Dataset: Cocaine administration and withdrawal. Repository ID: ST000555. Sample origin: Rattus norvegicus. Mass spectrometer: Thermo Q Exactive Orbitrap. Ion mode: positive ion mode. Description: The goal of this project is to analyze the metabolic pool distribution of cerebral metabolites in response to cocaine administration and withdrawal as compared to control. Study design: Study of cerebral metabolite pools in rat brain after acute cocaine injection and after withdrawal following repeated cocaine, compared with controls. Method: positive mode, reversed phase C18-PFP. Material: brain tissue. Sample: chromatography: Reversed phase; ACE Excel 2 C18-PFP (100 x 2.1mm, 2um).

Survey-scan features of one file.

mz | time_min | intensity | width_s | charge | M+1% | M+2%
537.4 | 2.58 | 4.8e4 | 6 | - | - | -
350.7 | 2.58 | 3.9e4 | 3 | - | - | -
643.6 | 2.58 | 3.8e4 | 4 | - | - | -
654.1 | 2.58 | 3.8e4 | 3 | 1 | 60 | -
557.8 | 2.58 | 3.6e4 | 6 | - | - | -
662.9 | 2.58 | 3.4e4 | 3 | - | - | -
670.9 | 2.58 | 3.1e4 | 4 | - | - | -
601.4 | 2.58 | 3.1e4 | 3 | - | - | -
385.4 | 2.59 | 1.1e5 | 2 | - | - | -
598.8 | 2.59 | 7.8e4 | 5 | - | - | -
95.5 | 2.59 | 7.5e4 | 5 | - | - | -
302.0 | 2.59 | 6.5e4 | 2 | - | - | -
802.7 | 2.59 | 6.3e4 | 4 | - | - | -
561.0 | 2.59 | 5.9e4 | 2 | 1 | 34 | -
724.6 | 2.59 | 5.4e4 | 3 | - | - | -
669.5 | 2.59 | 5.3e4 | 3 | - | - | -
602.4 | 2.59 | 5.0e4 | 2 | - | - | -
599.8 | 2.59 | 4.9e4 | 3 | - | - | -
273.9 | 2.59 | 4.4e4 | 2 | - | - | -
727.7 | 2.59 | 4.1e4 | 3 | - | - | -
634.8 | 2.59 | 4.0e4 | 4 | - | - | -
603.1 | 2.59 | 3.9e4 | 2 | - | - | -
564.1 | 2.59 | 3.9e4 | 3 | - | - | -
835.4 | 2.59 | 3.7e4 | 3 | - | - | -
657.4 | 2.59 | 3.7e4 | 3 | - | - | -
743.4 | 2.59 | 3.7e4 | 3 | - | - | -
586.1 | 2.59 | 3.6e4 | 3 | - | - | -
405.0 | 2.59 | 3.3e4 | 2 | - | - | -
657.0 | 2.59 | 3.3e4 | 3 | - | - | -
728.5 | 2.59 | 3.2e4 | 2 | - | - | -
404.4 | 2.59 | 3.1e4 | 2 | - | - | -
303.1 | 2.59 | 3.1e4 | 4 | - | - | -
596.7 | 2.59 | 1.5e5 | 3 | - | - | -
591.0 | 2.59 | 1.2e5 | 2 | 1 | 56 | -
589.8 | 2.59 | 1.1e5 | 3 | - | - | -
110.2 | 2.59 | 1.0e5 | 3 | - | - | -
605.9 | 2.59 | 1.0e5 | 2 | - | - | -
595.8 | 2.59 | 7.3e4 | 3 | - | - | -
384.2 | 2.59 | 7.0e4 | 2 | - | - | -
444.8 | 2.59 | 6.5e4 | 3 | - | - | -
